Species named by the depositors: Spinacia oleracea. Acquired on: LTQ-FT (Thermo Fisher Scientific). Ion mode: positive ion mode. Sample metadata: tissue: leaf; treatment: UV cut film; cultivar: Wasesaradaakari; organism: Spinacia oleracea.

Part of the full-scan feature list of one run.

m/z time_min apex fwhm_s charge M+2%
467.159 23.57 7.2e4 9 1 -
622.214 23.60 5.3e4 15 1 10
609.219 23.62 1.3e5 9 1 6
495.332 23.65 3.3e4 7 - -
810.416 23.71 2.5e5 225 2 -
540.613 23.71 4.6e4 123 - -
448.218 23.83 5.2e4 9 1 -
1119.730 23.83 3.4e4 184 - -
431.192 23.86 1.9e5 9 1 -
861.377 23.86 5.0e4 7 1 -
269.139 23.86 3.0e4 9 - -
473.202 23.92 1.1e5 9 1 -
235.181 23.96 1.4e5 13 1 -
1251.568 23.96 1.4e5 9 1 22
817.220 24.08 3.7e5 9 1 11
622.214 24.23 6.7e4 12 1 8
847.229 24.27 1.7e6 8 1 10
609.219 24.27 5.7e4 8 1 5
817.221 24.30 1.6e5 10 1 9
509.093 24.43 4.5e4 11 1 -
693.278 24.43 3.8e4 9 1 -
592.204 24.49 9.7e4 7 1 -
979.951 24.52 3.6e4 30 2 -
235.181 24.61 1.4e5 37 1 -
379.039 24.61 3.6e4 367 - -
1353.268 24.64 4.3e4 16 1 28
1015.201 24.68 8.6e4 16 1 18
1032.228 24.71 9.4e4 14 1 17
677.136 24.71 6.6e4 19 - -
823.174 24.71 6.2e4 12 1 -
485.109 24.71 5.7e4 12 1 -
1370.294 24.71 3.4e4 16 1 28
694.163 24.75 1.5e5 16 1 7
947.346 24.75 5.2e4 23 1 17
1001.461 24.81 6.7e4 8 1 -
979.449 24.81 3.9e4 29 - -
1118.727 24.97 4.1e4 19 - -
614.307 25.07 3.6e4 10 - -
1131.387 25.07 3.5e4 16 1 -
789.790 25.10 3.0e4 13 - -
523.108 25.13 6.9e6 10 1 2
1045.212 25.13 1.1e6 10 1 16
614.278 25.13 5.5e4 15 - -
691.060 25.13 5.1e4 11 - -
552.851 25.13 4.2e4 8 - -
502.594 25.13 3.2e4 10 - -
460.712 25.13 3.0e4 15 - -
394.896 25.15 3.3e4 13 - -
425.272 25.15 3.1e4 10 - -
235.181 25.48 1.4e5 10 - -
540.613 25.56 5.0e4 48 1 -
1119.730 25.56 3.6e4 126 - -
755.335 25.56 3.0e4 8 1 -
679.299 25.59 1.1e5 9 1 -
235.181 25.67 1.4e5 10 - -
523.146 25.76 3.1e4 8 1 -
507.114 25.82 3.8e5 6 1 2
537.124 25.98 4.8e6 10 1 2
1073.242 25.98 1.0e6 7 1 15
1145.402 25.98 5.9e4 13 1 21
691.073 26.01 3.7e4 7 - -
614.286 26.01 3.6e4 25 - -
789.794 26.01 3.1e4 16 - -
235.181 26.03 1.7e5 25 - -
572.265 26.09 9.1e4 8 1 -
677.283 26.11 4.0e4 8 1 -
1397.626 26.51 4.1e4 7 1 27
377.217 26.57 3.5e4 7 - -
1123.682 26.72 3.4e4 73 - -
1118.726 26.81 6.4e4 75 - -
1282.610 26.99 3.0e4 11 1 -
1265.583 27.02 1.2e5 11 1 27
350.117 27.17 3.0e4 38 - -
1367.616 27.32 4.1e5 8 1 28
1089.515 27.32 7.4e4 10 1 23
1368.118 27.32 5.9e4 8 1 -
1384.643 27.32 5.5e4 12 1 61
812.416 27.32 3.8e4 12 1 -
503.338 27.32 3.7e4 8 1 -
235.181 27.36 1.8e5 46 - -
932.496 27.42 7.8e4 10 - -
932.925 27.45 4.2e4 15 - -
1235.574 27.49 2.6e5 10 1 22
679.370 27.49 9.4e4 8 1 11
1103.531 27.49 6.3e4 8 1 19
825.429 27.49 6.1e4 8 1 -
1252.600 27.49 6.0e4 8 1 48
932.782 27.49 5.0e4 18 - -
957.472 27.49 4.9e4 18 1 11
1253.578 27.49 4.3e4 8 1 29
932.640 27.52 5.5e4 18 - -
932.354 27.52 5.4e4 15 1 -
691.039 27.58 2.9e4 44 - -
521.082 27.66 1.3e5 12 1 -
1041.130 27.66 3.9e4 12 1 19
521.093 27.69 4.2e6 12 1 2
1041.182 27.69 6.8e5 12 1 17
1129.371 27.72 3.2e4 18 1 23
235.181 27.88 1.6e5 50 1 -
1235.573 27.91 3.6e5 9 1 29
679.370 27.91 4.1e4 11 1 -
1103.530 27.91 3.8e4 14 1 -
1252.600 27.95 4.9e4 9 1 26
616.291 27.98 3.4e4 9 1 -
998.590 28.04 4.3e4 9 - -
350.117 28.07 3.2e4 40 1 -
235.181 28.10 1.5e5 12 - -
600.296 28.10 3.5e4 14 1 -
861.510 28.12 3.0e4 9 1 -
1103.530 28.15 8.5e4 9 1 20
679.370 28.15 4.3e4 7 1 -
810.917 28.24 2.5e5 970 - -
811.920 28.38 4.0e4 561 - -
505.098 28.49 5.4e5 9 1 2
1009.191 28.49 5.4e4 6 1 -
1039.203 28.54 7.1e4 6 1 -
535.108 28.60 2.1e6 10 1 3
1069.211 28.60 4.0e5 8 1 19
1143.387 28.60 4.0e4 13 1 28
535.097 28.63 7.0e4 11 1 -
350.117 28.76 3.2e4 28 - -
235.181 28.96 1.7e5 59 1 -
1409.627 29.05 1.7e5 9 1 30
600.296 29.05 5.2e4 9 1 -
807.626 29.08 7.7e4 16 - -
969.151 29.08 7.1e4 18 1 -
969.752 29.08 6.9e4 21 - -
1042.731 29.08 3.6e4 7 - -
969.952 29.11 4.1e4 20 - -
807.960 29.14 3.0e5 18 3 -
807.793 29.14 2.2e5 20 3 -
969.552 29.14 1.0e5 20 - -
969.351 29.14 8.9e4 21 1 -
1013.573 29.20 3.2e4 21 - -
1013.172 29.23 6.0e4 21 - -
1012.771 29.23 5.1e4 19 1 -
1012.972 29.23 4.7e4 21 - -
844.143 29.26 1.2e5 16 3 -
843.976 29.26 4.4e4 16 - -
844.310 29.29 1.6e5 19 3 -
1013.372 29.29 5.9e4 18 - -
350.117 29.32 3.2e4 56 1 -
379.039 29.55 4.0e4 662 - -
607.131 29.61 3.3e4 9 1 -
811.419 29.75 1.1e5 1171 - -
669.146 29.95 8.9e4 9 1 -
1045.167 30.13 5.0e4 14 - -
1044.967 30.13 4.2e4 14 1 -
1045.368 30.13 3.9e4 12 - -
350.117 30.13 3.2e4 35 1 -
1044.767 30.13 3.1e4 10 1 -
699.157 30.24 5.5e5 10 1 8
235.181 30.27 1.4e5 9 1 -
235.181 30.38 1.7e5 14 - -
347.076 30.50 2.9e4 9 1 -
377.042 30.53 4.0e4 961 - -
235.181 30.73 1.5e5 60 1 -
810.416 30.78 3.0e5 970 - -
350.117 30.78 3.2e4 27 1 -
683.162 30.90 3.5e4 9 1 -
713.173 31.22 2.8e5 9 1 8
993.358 31.28 1.5e5 19 1 -
993.558 31.28 9.2e4 16 - -
992.957 31.30 1.9e5 18 1 -
793.387 31.30 6.1e4 9 1 -
828.425 31.30 3.2e4 9 1 -
993.158 31.33 2.2e5 14 - -
992.757 31.33 1.4e5 16 1 -
992.556 31.36 5.9e4 19 - -
611.288 31.51 2.9e4 559 1 -
683.162 31.57 1.0e5 9 1 7
350.117 31.69 2.9e4 56 - -
235.181 32.04 1.6e5 33 1 -
1004.325 32.16 1.9e5 19 1 -
1004.075 32.20 1.9e5 17 2 -
1004.827 32.20 1.1e5 17 - -
1003.825 32.20 9.3e4 19 - -
803.662 32.20 5.7e4 17 - -
803.461 32.20 4.3e4 17 1 -
803.862 32.20 4.1e4 17 - -
350.117 32.41 3.2e4 74 - -
667.131 32.47 7.5e4 11 1 -
522.356 32.62 3.6e4 66 1 -
697.141 32.82 4.6e5 10 1 7
235.181 32.93 1.7e5 24 - -
316.285 33.08 3.0e4 7 - -
649.344 33.11 3.7e5 9 1 7
666.371 33.11 1.2e5 9 1 5
631.334 33.11 7.1e4 9 1 6
487.291 33.11 3.0e4 9 1 -
235.181 33.15 1.6e5 23 1 -
649.344 33.71 4.6e5 9 1 6
235.181 33.71 1.4e5 15 - -
666.371 33.71 1.4e5 11 1 5
487.291 33.71 3.5e4 9 - -
651.136 33.83 3.0e4 9 1 -
711.157 33.89 1.2e5 11 1 11
235.181 33.95 1.6e5 53 1 -
681.146 34.27 2.0e5 10 1 7
361.092 34.27 4.6e4 10 1 -
1276.924 34.38 3.8e4 14 2 -
235.181 34.41 1.6e5 21 - -
839.429 34.73 5.2e4 10 1 8
825.392 34.79 5.7e4 28 1 16
235.181 34.85 1.7e5 35 - -
1237.691 34.96 3.3e4 11 3 -
350.117 35.25 3.1e4 92 - -
235.181 35.37 1.6e5 24 1 -
540.613 35.37 7.6e4 470 1 -
235.181 35.77 1.6e5 29 - -
485.288 35.86 3.4e4 45 1 -
1092.320 36.07 1.8e5 12 1 -
1092.070 36.07 1.3e5 12 2 -
1092.822 36.07 9.2e4 12 1 -
1091.819 36.07 5.1e4 12 - -
1455.424 36.07 4.2e4 12 3 -
677.375 36.35 1.6e6 12 1 6
694.402 36.35 3.0e5 12 1 7
659.366 36.35 2.5e5 12 1 6
1353.748 36.35 1.1e5 8 1 27
515.322 36.35 1.0e5 12 1 -
497.312 36.35 9.2e4 12 1 -
1285.653 36.35 5.0e4 12 1 23
353.269 36.35 4.6e4 12 1 -
1370.774 36.35 4.4e4 10 1 42
235.181 36.38 1.6e5 69 - -
691.077 36.38 3.2e4 24 - -
809.397 36.42 1.5e5 27 - -
614.289 36.42 3.0e4 20 - -
1232.361 36.45 8.9e4 12 3 -
1102.703 36.45 8.8e4 1480 - -
823.377 36.52 1.2e5 29 1 13
762.213 36.68 3.8e4 13 1 85
350.117 36.83 3.0e4 30 - -
469.280 36.92 7.0e4 9 1 -
504.318 36.92 3.6e4 7 - -
487.291 36.95 7.8e4 9 1 -
694.402 37.01 3.2e5 12 1 9
235.181 37.01 1.5e5 11 1 -
1285.651 37.01 5.8e4 12 1 36
614.308 37.01 5.5e4 12 - -
789.817 37.01 4.7e4 11 - -
502.623 37.01 3.7e4 16 - -
425.298 37.01 3.6e4 12 - -
394.920 37.01 3.6e4 16 - -
1105.738 37.01 3.5e4 18 - -
460.738 37.01 3.4e4 10 - -
699.358 37.01 2.9e4 14 1 -
677.375 37.04 1.9e6 11 1 7
515.322 37.04 2.7e5 11 1 3
1353.746 37.04 2.6e5 9 1 35
659.365 37.04 1.3e5 11 1 6
353.269 37.04 7.4e4 11 1 -
1370.773 37.04 6.8e4 11 1 33
253.082 37.04 5.4e4 12 1 -
691.091 37.04 4.5e4 19 - -
552.877 37.04 3.5e4 18 - -
736.413 37.04 3.5e4 11 - -
253.086 37.07 2.2e6 12 1 1
505.165 37.07 2.0e5 9 1 6
929.456 37.07 9.6e4 9 1 17
691.100 37.07 5.9e4 12 - -
552.883 37.07 5.0e4 12 - -
921.455 37.07 3.3e4 12 - -
1382.153 37.07 3.0e4 11 - -
425.294 37.10 2.9e4 16 - -
350.117 37.18 3.0e4 12 - -
235.181 37.41 1.6e5 21 1 -
599.411 37.41 5.6e4 13 1 8
476.278 37.47 1.4e5 9 1 -
487.291 37.50 2.6e5 11 1 -
504.318 37.50 8.8e4 11 1 5
325.238 37.50 2.9e4 11 1 -
235.181 37.53 1.3e5 11 - -
1095.568 37.53 3.2e4 11 1 28
364.321 37.59 1.3e5 9 1 -
807.382 37.87 3.9e4 19 1 -
811.920 38.04 3.3e4 320 - -
236.184 38.04 3.0e4 23 - -
476.278 38.07 5.7e5 9 1 -
350.117 38.12 3.1e4 42 - -
1073.841 38.15 3.2e4 25 1 -
350.117 38.29 3.0e4 12 - -
541.282 38.38 3.1e4 34 - -
679.391 38.46 6.6e4 10 1 -
235.181 38.61 1.5e5 17 1 -
518.325 39.07 1.8e5 12 1 3
679.392 39.21 5.9e4 10 1 -
696.418 39.21 3.0e4 9 1 -
540.613 39.24 7.9e4 259 - -
423.275 39.44 5.5e4 10 1 19
1049.814 39.47 3.0e4 29 - -
621.272 39.53 5.8e4 156 - -
1102.823 39.78 5.8e4 11 1 -
1102.570 39.78 4.1e4 10 2 -
518.325 39.80 6.3e5 11 1 3
1126.603 39.80 3.0e4 11 1 26
478.293 39.85 4.3e5 11 1 2
235.181 39.88 1.4e5 8 1 -
599.411 39.93 2.1e5 10 1 9
284.332 40.01 4.4e4 10 1 -
655.391 40.07 3.1e5 11 1 5
672.418 40.07 9.1e4 11 1 7
637.381 40.07 5.1e4 11 1 -
509.288 40.22 2.9e4 26 1 -
235.181 40.39 1.5e5 19 - -
783.575 40.45 7.5e4 411 - -
793.403 40.53 3.1e4 25 1 17
478.293 40.56 9.7e5 11 1 2
955.582 40.59 6.0e4 8 1 14
515.322 40.78 7.6e4 10 1 -
497.312 40.78 7.6e4 10 1 -
532.349 40.78 5.6e4 10 1 7
655.391 40.99 2.2e5 11 1 6
672.418 40.99 9.1e4 11 1 8
515.322 41.38 8.1e5 12 1 3
532.349 41.38 2.3e5 15 1 4
1029.640 41.38 2.1e5 10 1 19
353.269 41.38 1.3e5 12 1 -
1046.667 41.38 1.2e5 12 1 20
497.312 41.38 8.6e4 13 1 -
1123.600 41.38 7.2e4 13 1 20
864.434 41.38 3.5e4 15 1 -
574.360 41.38 3.2e4 13 1 -
1011.629 41.38 3.1e4 8 1 -
235.181 41.41 1.7e5 24 1 -
1068.076 41.41 3.2e4 17 2 -
583.415 41.70 8.7e5 13 1 8
599.411 41.73 3.3e4 11 1 -
583.401 41.73 3.0e4 11 1 10
235.181 41.78 1.4e5 8 - -
782.571 41.87 1.5e5 467 - -
454.294 41.87 6.9e4 12 1 -
681.407 41.98 3.0e4 17 1 -
520.341 42.21 2.7e5 14 1 3
541.282 42.26 3.5e4 31 - -
540.948 42.52 6.3e4 522 - -
812.546 42.67 5.1e4 255 1 16
454.293 42.83 1.4e6 13 1 1
907.581 42.83 1.2e5 12 1 12
235.181 42.86 1.3e5 20 1 -
936.560 42.89 6.4e4 13 1 14
483.273 43.00 9.2e4 34 1 -
1128.618 43.17 3.0e4 18 1 30
520.340 43.20 6.0e5 15 1 3
235.181 43.31 1.4e5 13 1 -
707.544 43.45 3.2e4 277 1 -
706.540 43.63 6.9e4 310 - -
541.283 44.02 3.1e4 71 - -
480.309 44.08 1.0e5 20 1 -
714.553 44.57 2.7e5 77 1 -
235.181 44.93 1.5e5 11 - -
235.181 45.02 1.6e5 37 - -
1132.744 45.66 5.1e4 390 - -
1133.747 45.80 3.3e4 374 - -
937.591 45.88 1.6e5 60 1 -
1101.700 45.96 1.2e5 1584 - -
734.563 45.96 7.1e4 294 - -
760.577 45.96 3.0e4 188 - -
775.537 45.99 3.1e5 58 1 13
718.596 45.99 7.0e4 258 - -
613.484 46.01 6.2e5 50 1 8
732.555 46.04 8.9e5 254 1 -
808.587 46.07 2.2e5 118 - -
954.619 46.07 1.4e5 71 1 -
1119.732 46.09 6.0e4 317 - -
760.643 46.09 3.1e4 478 - -
717.593 46.12 1.6e5 273 - -
732.532 46.12 4.5e4 218 - -
939.598 46.12 3.2e4 60 1 -
1103.706 46.12 3.0e4 1342 - -
759.575 46.14 1.4e5 232 - -
759.639 46.22 6.1e4 519 - -
758.571 46.30 3.4e5 225 - -
809.591 46.30 9.9e4 211 - -
1118.728 46.33 9.0e4 288 - -
338.342 46.46 4.0e4 45 - -
235.181 46.71 1.3e5 8 1 -
601.427 46.77 2.0e5 35 - -
602.430 46.88 8.3e4 37 1 -
338.342 46.88 2.9e4 19 - -
591.500 46.93 3.7e4 57 1 -
753.553 47.05 3.2e4 65 - -
932.634 47.13 3.4e4 66 - -
235.181 47.21 1.6e5 93 1 -
812.546 47.27 3.3e4 95 1 -
601.427 48.25 6.7e4 31 1 9
308.001 48.28 3.1e4 31 - -
748.510 48.33 1.3e5 39 1 -
626.480 48.33 3.3e4 34 1 -
765.536 48.36 9.0e4 49 - -
1355.784 48.36 7.7e4 43 1 -
1494.010 48.38 7.4e4 29 1 49
585.452 48.41 5.3e5 38 1 7
747.506 48.41 3.0e5 39 - -
764.533 48.44 2.1e5 49 - -
778.549 48.44 4.3e4 33 1 13
769.488 48.44 3.3e4 51 1 14
1357.791 48.44 3.1e4 43 - -
496.341 49.06 8.5e4 59 1 -
